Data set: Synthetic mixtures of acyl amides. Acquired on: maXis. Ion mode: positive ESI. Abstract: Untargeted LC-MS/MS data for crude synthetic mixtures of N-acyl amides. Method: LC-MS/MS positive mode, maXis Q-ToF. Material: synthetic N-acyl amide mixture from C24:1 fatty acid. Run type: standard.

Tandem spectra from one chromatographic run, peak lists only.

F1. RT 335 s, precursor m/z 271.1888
strong (>30%): 271.1898
medium (5-30%): 88.0775 106.0889 230.2451 256.2667
weak (<5%): 137.0633 137.0916

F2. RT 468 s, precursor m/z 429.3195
strong (>30%): 429.3192
medium (5-30%): 95.0616 112.0878
weak (<5%): 109.0619 261.1289

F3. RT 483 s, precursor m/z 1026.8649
strong (>30%): 523.4592 524.4601 526.3998
medium (5-30%): 504.4166 505.4198 525.4627 527.4007

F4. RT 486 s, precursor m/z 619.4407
strong (>30%): 619.4405
medium (5-30%): 540.0065
weak (<5%): 124.0455 287.9461 393.9682 413.9772 415.9714 455.9878 475.9966 477.9931 478.9936 482.4026 541.0099 558.0175

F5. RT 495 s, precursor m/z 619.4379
strong (>30%): 540.0043 619.4399
medium (5-30%): 393.9747 413.9718 415.9800 455.9791 475.9973 477.9894 541.0046 558.0178
weak (<5%): 207.1025 247.9367 291.9350 351.9664

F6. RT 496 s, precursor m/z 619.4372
strong (>30%): 540.0035 619.4409
medium (5-30%): 197.0782 289.9484 393.9684 413.9810 415.9716 455.9894 475.9925 477.9921 541.0058 558.0132
weak (<5%): 123.0818 395.9672

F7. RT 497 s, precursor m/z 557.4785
strong (>30%): 209.1400 539.4662 557.4800
medium (5-30%): 112.0878 123.0397 181.0841 209.0817 210.1434 237.1104 419.4089 446.3972 540.4753
weak (<5%): 207.0635 447.4086

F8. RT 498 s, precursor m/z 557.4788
strong (>30%): 112.0873 209.1394 539.4663 557.4813
medium (5-30%): 181.0874 195.1005 209.0794 211.1536 225.0756 418.4083 445.4163 446.4000 540.4745 541.4800

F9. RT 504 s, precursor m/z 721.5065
strong (>30%): 721.5073
weak (<5%): 123.0409 253.1101 307.1539 351.1739

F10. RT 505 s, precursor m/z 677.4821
strong (>30%): 677.4827
weak (<5%): 95.0858 137.0613 164.0794 369.1537

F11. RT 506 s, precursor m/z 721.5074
strong (>30%): 721.5062
medium (5-30%): 123.0412
weak (<5%): 111.0812 137.0596 181.0858 209.0785 237.1113 323.1473 337.1663 365.1564

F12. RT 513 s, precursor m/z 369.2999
strong (>30%): 369.2971
medium (5-30%): 237.1126
weak (<5%): 84.0802 121.0647 121.1015 137.0601 144.0823 367.1836 367.2081

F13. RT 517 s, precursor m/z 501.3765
strong (>30%): 501.3763
medium (5-30%): 110.0721 156.0770
weak (<5%): 195.0989 197.0810 406.3995 436.3807 458.4073

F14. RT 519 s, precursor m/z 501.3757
strong (>30%): 501.3748
medium (5-30%): 110.0718 156.0762
weak (<5%): 99.0925 121.0988 123.0408 123.0826 137.0572 163.0756 195.0994 309.1336

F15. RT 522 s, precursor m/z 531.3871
strong (>30%): 531.3865
medium (5-30%): 123.0416 529.3889
weak (<5%): 110.0706 121.1001 123.0786 156.0755 177.0528 194.0664 253.1444

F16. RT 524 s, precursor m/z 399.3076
strong (>30%): 399.3085
medium (5-30%): 123.0803 124.0489 144.0794
weak (<5%): 267.1213

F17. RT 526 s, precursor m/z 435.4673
strong (>30%): 420.4212 435.4695
medium (5-30%): 95.0593 123.0422 137.0587 203.1079 267.1267 373.3119 421.4123 433.2440 433.3639

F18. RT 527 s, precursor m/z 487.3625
strong (>30%): 487.3623
weak (<5%): 95.0605 112.0880 137.0572 156.0768 195.0982 209.0776 223.1022 471.4386 485.2571

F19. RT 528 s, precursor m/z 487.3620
strong (>30%): 487.3615
weak (<5%): 95.0619 110.0719 112.0855 113.0620 137.0608 156.0762 179.1070 209.0784 237.1105 283.1118

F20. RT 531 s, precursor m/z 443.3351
strong (>30%): 443.3339
medium (5-30%): 95.0595 112.0876 123.0402
weak (<5%): 121.0612 137.0524 181.0515 183.0658 195.0999 235.1283 237.1139

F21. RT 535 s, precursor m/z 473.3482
strong (>30%): 473.3453
medium (5-30%): 121.0666 137.0550 144.0807 145.0824 195.0986 209.0773 471.3510

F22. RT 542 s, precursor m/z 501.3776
strong (>30%): 501.3745
medium (5-30%): 110.0714 121.0640 123.0402 137.0560 156.0760
weak (<5%): 152.1171 181.0861 197.0765 223.0930 235.1332 369.1872 405.2330 499.3601

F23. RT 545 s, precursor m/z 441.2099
strong (>30%): 121.0636 137.0582 164.0810 165.0549 181.0786 193.0831 195.1012 209.0811 223.0946 267.1161 406.4024 421.4237 438.2162 439.2271

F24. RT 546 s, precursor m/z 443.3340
strong (>30%): 443.3345
medium (5-30%): 95.0607 112.0876 441.3218
weak (<5%): 120.0764 121.0625 123.0416 124.0497 144.0872 165.0538 166.0881 193.0825 197.0775

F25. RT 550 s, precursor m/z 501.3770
strong (>30%): 166.0530 436.3803 501.3773
medium (5-30%): 102.0556 110.0693 123.0420 149.0265 156.0781 182.0855 195.0977 237.1116 390.3730 437.3846 499.3539

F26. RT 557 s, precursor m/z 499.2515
strong (>30%): 121.0646 123.0412 144.0743 166.0559 181.0834 221.1129 237.1121 436.3784 437.3852 497.2763
medium (5-30%): 120.0808 209.0800 223.0940 267.1172

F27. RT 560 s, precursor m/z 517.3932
strong (>30%): 517.3964
medium (5-30%): 151.0479 152.0324 169.0592
weak (<5%): 123.0489 124.0368 170.0611 181.0828 197.0813 472.3728 500.3721 501.3765 515.3546 515.4031

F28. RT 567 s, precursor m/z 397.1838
strong (>30%): 109.1017 121.0609 123.0427 137.0569 137.1008 191.0670 193.0853 207.0974 209.0786 223.0946 251.0872 267.1200 395.2410 397.1879

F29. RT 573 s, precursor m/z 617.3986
strong (>30%): 223.0540 269.0601
medium (5-30%): 206.0278 224.0565 252.0327 270.0633
weak (<5%): 210.0222 253.0367 271.0580

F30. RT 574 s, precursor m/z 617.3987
strong (>30%): 223.0541 269.0599
medium (5-30%): 206.0280 210.0213 224.0578 252.0336 270.0629 271.0598 349.3473 540.0019 615.4395
weak (<5%): 251.0498 253.0381 545.4079

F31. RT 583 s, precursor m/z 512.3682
strong (>30%): 468.3446 512.3696
medium (5-30%): 123.0424 137.0573 166.0542 181.0842 195.0975 209.0795 211.0950 223.0944 251.1266 450.3330 450.3945 469.3469

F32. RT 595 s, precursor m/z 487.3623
strong (>30%): 487.3610
medium (5-30%): 121.0654 434.4393
weak (<5%): 88.1112 97.1000 122.0675 123.0415 137.0581 181.0836 209.0789 435.4453 484.3687 485.3085 485.3969

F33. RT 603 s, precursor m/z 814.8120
strong (>30%): 814.8128
medium (5-30%): 392.3887 393.3925
weak (<5%): 123.0427 137.0553 265.1416 394.3915 406.4037 463.4631 575.4136 797.7956

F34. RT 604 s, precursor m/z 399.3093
strong (>30%): 399.3082
medium (5-30%): 123.0418
weak (<5%): 137.0578 181.0819 183.0615 197.0812 207.0668 209.0780 223.0944 237.1100 253.1074 267.1197 311.1393 397.2182

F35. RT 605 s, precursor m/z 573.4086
strong (>30%): 208.0432 225.0699
medium (5-30%): 149.0060 209.0465 226.0729 573.4097
weak (<5%): 210.0400 227.0679 571.4830

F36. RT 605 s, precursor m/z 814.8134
strong (>30%): 814.8124
medium (5-30%): 392.3891 393.3919
weak (<5%): 121.0631 123.0415 197.0797 394.3983 406.4057 462.4756 463.4622 797.7958 812.7681

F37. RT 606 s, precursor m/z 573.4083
strong (>30%): 208.0430 225.0696
medium (5-30%): 209.0456 226.0723 573.4092
weak (<5%): 149.0055 210.0400 227.0670

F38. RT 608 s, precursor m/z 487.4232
strong (>30%): 487.4228
weak (<5%): 110.0715 121.0648 123.0418 181.0872 197.0824 209.0758 223.0963 251.1256 325.1638 431.3535 485.2788 485.3423 485.3839

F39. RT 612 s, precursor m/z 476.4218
strong (>30%): 111.0554 473.3439 474.3507
medium (5-30%): 123.0402 128.0806 179.0700 193.0812 235.0982 419.2464 458.4097 459.4065 474.3907
weak (<5%): 474.3062 476.4275

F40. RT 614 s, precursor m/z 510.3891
strong (>30%): 510.3893
medium (5-30%): 508.4105
weak (<5%): 123.0412 144.0816 179.0670 181.0836 195.0953 197.0815 209.0788 237.1084 265.1016 267.1198 323.1494 472.4145

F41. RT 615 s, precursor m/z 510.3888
strong (>30%): 508.3762 508.4103 510.3891
medium (5-30%): 120.0816 123.0404 163.0734 166.0864
weak (<5%): 137.0571 144.0804 181.0835 193.0845 209.0792 237.1131 508.2932

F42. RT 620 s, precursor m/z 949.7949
strong (>30%): 464.4123 486.3916
medium (5-30%): 116.0706 121.0662 123.0418 138.0903 209.0795 223.0916 253.1040 465.4128 466.4174 487.3970 488.4036 524.4013

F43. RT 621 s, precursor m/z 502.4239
strong (>30%): 502.4234
medium (5-30%): 154.0835
weak (<5%): 123.0416 137.0603 181.0808 195.0988 197.0779 209.0760 223.0969 235.1377 237.1067 239.0885 267.1194 499.3918

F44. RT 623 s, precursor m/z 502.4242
strong (>30%): 502.4247
medium (5-30%): 123.0423 154.0862 237.1105
weak (<5%): 110.0709 123.0785 137.0578 156.0799 165.0537 179.1074 181.0816 197.0747 269.1353 499.3614

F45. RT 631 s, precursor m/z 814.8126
strong (>30%): 814.8118
medium (5-30%): 392.3897 393.3930
weak (<5%): 394.3947 406.4059 463.4627 480.4894 797.7900 798.7860

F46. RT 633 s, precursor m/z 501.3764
strong (>30%): 501.3749
weak (<5%): 123.0416 137.0574 139.0742 181.0832 183.0622 195.0992 197.0766 223.0951 235.1305 237.1091 253.1059 267.1237 499.2458

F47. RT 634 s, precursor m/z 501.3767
strong (>30%): 501.3762
medium (5-30%): 123.0414 137.0590 181.0847 195.0992
weak (<5%): 121.0638 193.0835 197.0790 209.0755 223.0944 235.1363 237.1057 255.1226 499.2766

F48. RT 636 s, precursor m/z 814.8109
strong (>30%): 814.8109
medium (5-30%): 392.3886
weak (<5%): 123.0404 237.1118 393.3924 406.4040 407.4086 463.4626 480.4873 481.4944 797.7847 798.7947 811.7066 812.7130

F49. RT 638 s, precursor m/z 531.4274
strong (>30%): 531.4282
weak (<5%): 123.0418 209.0821 255.1189 529.2617 529.3741 529.4536

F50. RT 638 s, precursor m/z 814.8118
strong (>30%): 814.8121
medium (5-30%): 392.3886 393.3948
weak (<5%): 137.0586 307.1518 309.1651 406.4036 463.4661 480.4882 513.4429 797.7902 798.7965 811.7222

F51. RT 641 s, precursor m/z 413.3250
strong (>30%): 413.3239
weak (<5%): 123.0396 181.0844 193.0863 209.0769 223.0926 251.0895 252.1274 267.1217 281.0998 283.1177 323.1443 353.1656 410.4296

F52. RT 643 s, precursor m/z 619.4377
strong (>30%): 619.4373
weak (<5%): 123.0428 144.0792 159.0907 197.0799 209.0778 237.1106 277.1432 321.1694 329.1578 540.0066 558.0159 616.5319 617.4430

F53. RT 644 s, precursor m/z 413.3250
strong (>30%): 413.3247
medium (5-30%): 123.0426
weak (<5%): 165.0544 183.0662 193.0871 205.0845 209.0801 223.0965 239.0894 253.1048 279.1526 281.1371 339.1398 353.1869

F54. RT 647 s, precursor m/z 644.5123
strong (>30%): 644.5117
weak (<5%): 123.0417 137.0577 181.0841 193.0880 195.0998 209.0774 225.0769 237.1087 325.1610 329.1548 575.4113 641.5337 642.5572

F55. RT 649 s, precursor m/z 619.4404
strong (>30%): 619.4399
weak (<5%): 137.0555 159.0914 181.0801 193.0822 209.0827 223.0972 271.1172 329.1575 540.0071 616.5264 617.3523 617.4370 617.5429

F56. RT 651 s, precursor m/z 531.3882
strong (>30%): 531.3893
medium (5-30%): 529.4708
weak (<5%): 123.0417 137.0571 179.0690 179.1025 181.0824 191.0690 197.0780 221.1100 239.0889 255.1179 529.2605 529.3610

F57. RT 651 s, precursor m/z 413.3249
strong (>30%): 413.3250
medium (5-30%): 179.0687 209.0779 223.0942
weak (<5%): 123.0445 137.0587 175.0314 181.0846 211.0950 221.1190 251.1231 267.1210 281.0999 411.2019

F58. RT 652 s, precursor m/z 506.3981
strong (>30%): 144.0808 506.3970
medium (5-30%): 123.0421 145.0837 161.1060 503.3721
weak (<5%): 237.1090 492.4202 503.2681 504.3344 504.3668 504.4045

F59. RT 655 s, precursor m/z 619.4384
strong (>30%): 619.4395
weak (<5%): 109.1005 137.0567 181.0842 195.0997 323.1455 329.1577 351.1770 477.9910 540.0076 616.4894 617.3789 617.4214 617.5256

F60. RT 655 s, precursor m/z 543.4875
strong (>30%): 543.4866
weak (<5%): 123.0425 153.0521 179.1038 181.0860 195.0984 209.0808 221.1168 237.1117 255.1212 265.1026 335.1862 482.4082 541.4644

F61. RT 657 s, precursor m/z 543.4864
strong (>30%): 543.4858
weak (<5%): 123.0412 137.0568 181.0819 195.0992 197.0808 209.0794 221.1174 235.1339 237.1115 267.1194 269.1309 283.1179 541.3000

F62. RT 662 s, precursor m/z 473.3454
strong (>30%): 473.3458
weak (<5%): 123.0413 137.0573 138.0675 164.0813 179.1084 181.0842 195.1041 197.0786 209.0785 255.1228 268.1206 471.2657 471.3325

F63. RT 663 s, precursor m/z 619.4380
strong (>30%): 619.4388
weak (<5%): 123.0411 179.1029 195.1013 197.0771 209.0799 267.1165 329.1592 335.1516 540.0007 617.3827 617.4314 617.4647 617.5490

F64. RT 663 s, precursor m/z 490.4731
strong (>30%): 406.4043 487.3589
medium (5-30%): 125.1073 407.4071 435.4307 488.3604 490.4726
weak (<5%): 121.0648 408.4153

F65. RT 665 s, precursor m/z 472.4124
strong (>30%): 472.4125
medium (5-30%): 123.0407
weak (<5%): 121.0638 137.0559 181.0787 183.0627 194.0862 195.0987 197.0777 207.0997 209.0771 251.1256 265.1047 415.2847

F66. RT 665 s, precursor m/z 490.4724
strong (>30%): 406.4046 407.4069 487.3610 488.3620
medium (5-30%): 121.0646 125.1069 435.4301 436.4323 490.4742
weak (<5%): 122.0683 408.4094 487.4283

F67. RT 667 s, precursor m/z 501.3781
strong (>30%): 501.3775
medium (5-30%): 181.0869
weak (<5%): 123.0416 137.0588 139.0745 165.0539 183.0674 223.0957 237.1111 239.0948 253.1067 255.1209 499.2471 499.3651

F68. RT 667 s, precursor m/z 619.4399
strong (>30%): 619.4409
weak (<5%): 123.0418 132.9885 177.0881 179.1060 197.0813 237.1107 295.1515 319.1898 329.1639 558.4953 616.5817 617.4225 617.5137

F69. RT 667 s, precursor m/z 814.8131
strong (>30%): 814.8134
medium (5-30%): 392.3905 393.3924
weak (<5%): 123.0404 137.0555 253.1079 267.1205 311.1483 323.1463 406.4042 797.7860 798.7916 811.7113 812.7153

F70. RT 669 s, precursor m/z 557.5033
strong (>30%): 557.5035
medium (5-30%): 123.0426
weak (<5%): 137.0585 177.0886 179.0682 181.0834 195.0974 197.0780 223.0942 251.1255 253.1047 279.1613 313.1622 555.2913

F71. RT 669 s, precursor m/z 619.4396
strong (>30%): 619.4405
weak (<5%): 123.0418 179.1041 197.0786 251.1248 279.1556 293.1345 329.1479 330.1612 337.1656 540.0108 617.3372 617.4376 617.4868

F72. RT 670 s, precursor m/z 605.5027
strong (>30%): 605.5029
weak (<5%): 123.0420 137.0581 181.0871 197.0826 209.0810 221.1156 249.1110 251.1253 265.1029 291.1630 335.1860 603.4047 603.4420

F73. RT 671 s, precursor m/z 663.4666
strong (>30%): 663.4649
medium (5-30%): 605.4972
weak (<5%): 123.0420 125.0227 137.0568 195.0986 209.0796 211.0962 237.1056 249.1069 281.1305 606.4990 661.3436 661.4502

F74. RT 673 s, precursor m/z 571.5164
strong (>30%): 571.5184
weak (<5%): 123.0422 124.0474 181.0856 191.0730 193.0824 195.0997 209.0790 223.0952 225.0709 237.1156 325.1649 569.4914

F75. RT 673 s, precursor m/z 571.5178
strong (>30%): 571.5176
weak (<5%): 123.0416 181.0827 225.0718 569.4901

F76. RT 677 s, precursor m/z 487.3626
strong (>30%): 487.3629
medium (5-30%): 121.0650
weak (<5%): 95.0860 122.0699 123.0408 138.0907 139.0982 195.0969 223.0990 406.4112 485.3030 485.3478

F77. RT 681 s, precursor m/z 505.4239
strong (>30%): 502.3827 503.3536 505.4249
medium (5-30%): 503.2870
weak (<5%): 123.0442 144.0835 193.0829 209.0779 237.1134 249.1156 291.1539 295.1218 447.2742

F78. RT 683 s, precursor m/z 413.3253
strong (>30%): 413.3251
medium (5-30%): 340.3606 410.4388 411.4436
weak (<5%): 121.0634 124.0448 181.0795 193.0859 209.0817 223.0934 237.1105 325.1627 341.3584 411.1991

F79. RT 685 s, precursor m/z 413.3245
strong (>30%): 413.3243
medium (5-30%): 123.0411 181.0830 223.0975 255.1199
weak (<5%): 165.0522 179.0698 183.0610 193.0845 197.0800 209.0789 283.1221 411.2016 411.3090

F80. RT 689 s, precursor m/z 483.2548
strong (>30%): 121.0650 123.0412 179.0678 181.0848 237.1091
medium (5-30%): 138.0908 179.1020 193.0818 223.0942 267.1201 293.1465 351.1781 481.2661 483.2620

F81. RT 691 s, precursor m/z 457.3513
strong (>30%): 112.0877 457.3503
medium (5-30%): 95.0604 123.0418
weak (<5%): 137.0573 181.0851 183.0634 197.0782 209.0811 223.0931 237.1090 261.1316 267.1209 295.1519

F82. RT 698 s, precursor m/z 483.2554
strong (>30%): 121.0638 123.0430 181.0847 197.0811 223.0968 235.1339 237.1109 481.2456 483.2570
medium (5-30%): 137.0569 177.0897 193.0797 195.0976 251.1254

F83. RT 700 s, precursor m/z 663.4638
strong (>30%): 663.4649
medium (5-30%): 439.2067 495.2649 496.2706 551.3287 607.3929
weak (<5%): 123.0433 197.0809 209.0794 223.0937 440.2074 552.3333 608.3963 661.4387

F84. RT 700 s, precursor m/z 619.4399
strong (>30%): 619.4388
weak (<5%): 95.0473 123.0412 181.0832 197.0794 209.0779 211.0937 223.0936 295.1471 329.1599 540.0097 617.4240 617.4666 617.5085

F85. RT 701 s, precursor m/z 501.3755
strong (>30%): 501.3752
weak (<5%): 123.0415 181.0816 193.0868 195.0988 209.0829 237.1101 237.1471 251.1260 253.1053 255.1181 499.2206 499.2800 499.3559

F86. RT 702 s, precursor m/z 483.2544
strong (>30%): 121.0637 123.0398 137.0557 181.0826 193.0851 237.1091 481.2659
medium (5-30%): 179.1013 197.0753 235.1298 251.0887 251.1258 295.1499 351.1757

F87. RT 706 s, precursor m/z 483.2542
strong (>30%): 121.0647 123.0414 137.0540 138.0920 179.0696 181.0824 193.0851 207.0996 209.0775 223.0936 235.1342 237.1122 481.2461
medium (5-30%): 353.1976

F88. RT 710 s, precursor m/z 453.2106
strong (>30%): 123.0418 137.0552 179.0667 179.1051 181.0849 193.0813 209.0803 223.0981 237.1112 239.0912 251.0896 251.1258 451.1958 451.2352

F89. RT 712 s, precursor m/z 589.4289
strong (>30%): 589.4299
weak (<5%): 123.0435 137.0590 193.0825 195.0958 209.0804 221.1174 237.1130 255.1237 267.1197 285.1295 329.1630 587.4243 587.4913

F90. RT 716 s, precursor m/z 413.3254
strong (>30%): 413.3255
weak (<5%): 100.0753 123.0432 181.0840 193.0860 209.0793 223.0966 235.1345 239.1239 255.1235 256.1284 281.1369 411.2101 411.2643

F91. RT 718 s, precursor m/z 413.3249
strong (>30%): 413.3252
medium (5-30%): 123.0411 209.0788
weak (<5%): 153.0506 165.0895 183.0665 195.1027 197.0866 221.1162 223.0943 267.1202 283.1150 411.2001 411.2419
